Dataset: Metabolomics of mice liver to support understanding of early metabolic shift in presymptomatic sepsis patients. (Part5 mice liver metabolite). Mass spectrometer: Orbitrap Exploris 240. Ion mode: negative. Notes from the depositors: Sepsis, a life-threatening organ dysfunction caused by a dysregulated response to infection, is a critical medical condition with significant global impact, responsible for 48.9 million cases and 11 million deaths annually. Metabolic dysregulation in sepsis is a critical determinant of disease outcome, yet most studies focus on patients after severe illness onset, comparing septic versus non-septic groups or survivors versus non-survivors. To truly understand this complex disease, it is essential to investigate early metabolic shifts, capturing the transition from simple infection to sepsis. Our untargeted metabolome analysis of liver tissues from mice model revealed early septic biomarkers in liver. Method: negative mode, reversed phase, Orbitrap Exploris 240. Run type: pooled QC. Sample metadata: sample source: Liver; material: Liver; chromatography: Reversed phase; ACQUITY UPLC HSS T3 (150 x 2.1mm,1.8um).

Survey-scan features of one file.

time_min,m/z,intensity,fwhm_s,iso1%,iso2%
5.50,145.931,1.3e6,28,-,-
5.50,68.996,1.3e6,8,-,-
5.51,265.083,7.2e5,3,12,-
5.51,297.995,5.2e5,3,10,67
5.52,444.168,4.4e6,3,27,4
5.52,490.174,2.7e6,3,21,5
5.52,317.044,2.2e6,4,-,-
5.52,172.122,1.7e6,3,9,-
5.52,231.932,1.5e6,7,-,-
5.52,187.942,1.2e6,7,-,-
5.52,617.298,1.0e6,3,33,-
5.52,318.053,1.0e6,3,9,6
5.52,308.024,8.7e5,4,11,29
5.52,241.083,7.0e5,3,9,-
5.52,558.161,5.7e5,3,21,-
5.52,277.060,5.7e5,3,-,-
5.52,434.140,5.3e5,3,-,-
5.52,443.162,5.2e5,3,-,-
5.52,273.055,5.0e5,3,-,-
5.52,475.983,4.7e5,3,24,-
5.52,287.089,4.5e5,3,24,-
5.52,400.179,4.0e5,3,-,-
5.52,571.292,3.7e5,3,-,-
5.52,461.221,3.3e5,3,-,-
5.52,489.167,2.8e5,3,-,-
5.52,442.173,2.7e5,3,22,-
5.53,355.076,8.9e5,3,11,-
5.53,307.016,4.4e5,4,-,-
5.53,513.129,2.9e5,3,-,-
5.54,102.949,3.6e5,17,-,-
5.55,436.118,1.2e6,3,26,-
5.55,482.124,6.0e5,3,22,-
5.57,428.068,4.0e6,3,30,-
5.57,474.073,1.8e6,3,25,-
5.57,164.072,1.3e6,3,10,-
5.57,310.002,1.0e6,3,11,3
5.57,299.973,7.4e5,3,10,32
5.57,265.004,5.8e5,3,-,-
5.57,381.155,5.7e5,5,-,-
5.57,384.078,5.0e5,3,-,-
5.57,289.945,4.5e5,3,-,-
5.57,418.039,4.3e5,3,-,-
5.57,467.933,3.5e5,3,26,-
5.57,291.942,3.1e5,3,10,12
5.57,445.120,2.9e5,2,-,-
5.58,308.994,1.6e6,3,-,-
5.58,145.931,1.5e6,30,-,-
5.58,542.061,5.0e5,3,26,-
5.58,459.171,4.4e5,3,-,-
5.58,496.055,3.1e5,3,-,-
5.58,408.174,3.1e5,3,-,-
5.58,298.966,3.0e5,4,-,-
5.59,247.112,9.6e5,3,11,5
5.60,126.881,3.0e5,21,-,-
5.61,206.973,8.7e5,147,-,-
5.61,286.177,4.8e5,3,12,-
5.63,304.097,8.3e5,3,12,4
5.64,162.839,5.1e5,92,3,-
5.65,293.114,5.6e5,3,15,-
5.67,279.135,5.6e5,3,14,-
5.69,217.119,1.5e6,3,10,-
5.72,225.897,1.4e6,12,-,-
5.72,135.902,1.2e6,13,-,-
5.72,215.868,1.0e6,12,-,-
5.72,125.873,1.0e6,12,2,58
5.72,217.866,7.1e5,12,2,17
5.72,227.894,4.3e5,12,4,-
5.72,207.837,4.2e5,11,-,-
5.72,205.840,4.0e5,11,-,-
5.72,137.899,3.8e5,14,-,-
5.72,211.918,3.0e5,34,-,-
5.74,244.130,9.8e5,4,10,-
5.79,218.103,6.7e6,3,9,1
5.79,332.096,1.7e6,3,12,-
5.79,306.992,1.5e6,3,-,-
5.79,258.146,8.5e5,3,10,-
5.79,271.015,8.4e5,3,-,-
5.79,342.968,6.7e5,3,-,-
5.79,437.214,5.8e5,2,-,-
5.79,308.988,5.0e5,3,-,-
5.79,490.126,4.2e5,3,-,-
5.79,344.965,3.9e5,3,-,-
5.79,102.949,3.6e5,84,-,-
5.79,308.000,3.4e5,3,-,-
5.79,88.040,3.2e5,3,-,-
5.79,343.976,3.2e5,3,-,-
5.79,317.020,2.8e5,3,-,-
5.80,235.109,7.1e5,3,15,-
5.84,187.109,6.6e5,3,8,-
5.85,221.093,6.9e5,3,14,-
5.86,201.124,3.0e6,3,10,-
5.86,346.047,5.2e5,3,-,-
5.86,336.018,4.7e5,3,-,-
5.86,325.990,3.9e5,3,-,-
5.88,231.135,2.1e6,3,11,-
5.88,320.023,2.7e5,3,-,-
5.94,374.172,3.2e5,3,20,-
5.95,229.156,1.4e6,3,12,-
5.95,172.991,4.7e5,3,7,-
5.98,259.130,2.5e6,3,11,-
6.02,245.114,1.3e6,3,11,-
6.02,227.104,1.2e6,3,12,-
6.03,300.193,3.1e5,3,16,-
6.04,160.842,5.1e5,60,-,-
6.05,233.097,1.1e6,3,9,-
6.06,251.104,1.0e6,3,13,-
6.06,293.151,6.0e5,3,16,-
6.06,126.881,2.8e5,59,-,-
6.08,278.115,9.0e5,3,14,-
6.11,292.130,2.9e5,3,13,-
6.13,686.908,7.4e5,3,75,-
6.14,261.128,8.7e5,3,12,5
6.14,394.198,5.6e5,3,21,-
6.15,68.996,1.4e6,48,-,-
6.15,203.082,2.9e5,3,-,-
6.16,229.156,2.3e6,3,11,-
6.16,293.151,8.3e5,3,17,-
6.16,374.078,3.0e5,3,23,-
6.19,190.054,9.0e5,3,8,4
6.20,235.109,1.7e6,3,12,-
6.20,265.119,1.4e6,3,13,-
6.20,380.031,3.4e5,3,-,-
6.25,261.128,6.2e5,3,12,-
6.26,293.114,1.1e6,3,15,-
6.29,279.099,3.9e5,3,-,-
6.30,311.943,4.0e5,3,14,7
6.32,374.078,1.9e6,3,17,3
6.32,459.319,7.0e5,2,-,-
6.32,558.236,5.1e5,2,-,-
6.32,548.208,4.7e5,3,-,-
6.33,229.156,8.7e6,3,12,-
6.33,364.049,1.3e6,3,16,30
6.33,354.021,4.5e5,3,-,-
6.36,676.325,2.8e5,3,78,-
6.37,263.140,4.6e5,3,15,-
6.42,304.130,3.7e5,3,14,-
6.42,391.116,3.6e5,3,-,-
6.45,293.151,1.1e6,3,16,-
6.45,178.051,9.5e5,3,10,8
6.46,232.119,9.3e5,3,12,-
6.46,330.204,8.9e5,3,15,-
6.46,146.082,4.4e5,3,-,-
6.46,444.197,3.0e5,3,-,-
6.46,367.013,2.9e5,3,-,-
6.48,243.171,1.3e6,3,12,-
6.51,261.128,2.6e6,3,10,5
6.51,760.401,7.1e5,3,89,-
6.51,582.276,4.5e5,3,23,-
6.51,406.050,4.4e5,3,23,-
6.51,396.022,3.2e5,3,-,-
6.51,375.121,3.0e5,3,-,-
6.52,408.063,8.9e5,3,19,-
6.52,398.034,5.1e5,3,19,36
6.52,626.389,3.3e5,3,31,-
6.52,525.276,2.8e5,2,-,-
6.53,263.140,5.4e6,3,15,1
6.53,230.997,8.2e5,3,7,-
6.53,527.288,4.4e5,3,-,-
6.54,68.996,1.5e6,20,-,-
6.54,295.112,3.9e5,3,15,-
6.57,302.151,4.5e5,3,-,-
6.58,327.135,5.5e5,3,18,-
6.60,243.171,6.8e6,3,12,1
6.60,388.094,1.3e6,3,20,-
6.60,487.351,9.8e5,3,28,-
6.60,378.065,7.2e5,3,18,32
6.60,634.333,3.1e5,3,74,-
6.60,586.268,2.8e5,3,23,-
6.61,300.193,4.1e5,3,13,-
6.63,493.315,3.9e5,3,24,-
6.66,316.188,3.5e5,3,-,-
6.67,68.996,1.6e6,3,1,-
6.68,243.171,9.9e6,3,13,-
6.68,487.350,1.8e6,2,-,-
6.68,357.164,3.6e5,3,15,-
6.68,129.936,3.5e5,13,-,-
6.70,388.094,1.8e6,3,18,-
6.70,378.065,9.4e5,3,17,31
6.70,574.383,4.6e5,2,-,-
6.70,261.125,4.5e5,3,15,-
6.70,586.268,4.0e5,3,-,-
6.70,358.198,3.8e5,3,-,-
6.71,330.204,1.9e6,3,17,-
6.71,358.181,8.3e5,3,17,4
6.71,444.197,7.5e5,3,17,-
6.71,295.112,6.1e5,3,16,-
6.72,273.146,3.3e5,3,-,-
6.74,316.167,2.8e5,3,-,-
6.75,68.996,1.5e6,5,1,-
6.75,259.130,3.5e5,3,-,-
6.75,718.363,3.2e5,3,104,-
6.76,243.135,9.8e5,3,10,-
6.77,277.156,4.5e6,3,15,-
6.77,422.078,7.4e5,3,-,-
6.77,555.319,4.6e5,3,-,-
6.77,412.050,3.5e5,3,-,-
6.79,100.934,5.4e5,16,-,-
6.79,547.206,3.8e5,3,22,-
6.81,513.255,6.1e5,3,22,-
6.81,435.239,3.3e5,3,21,27
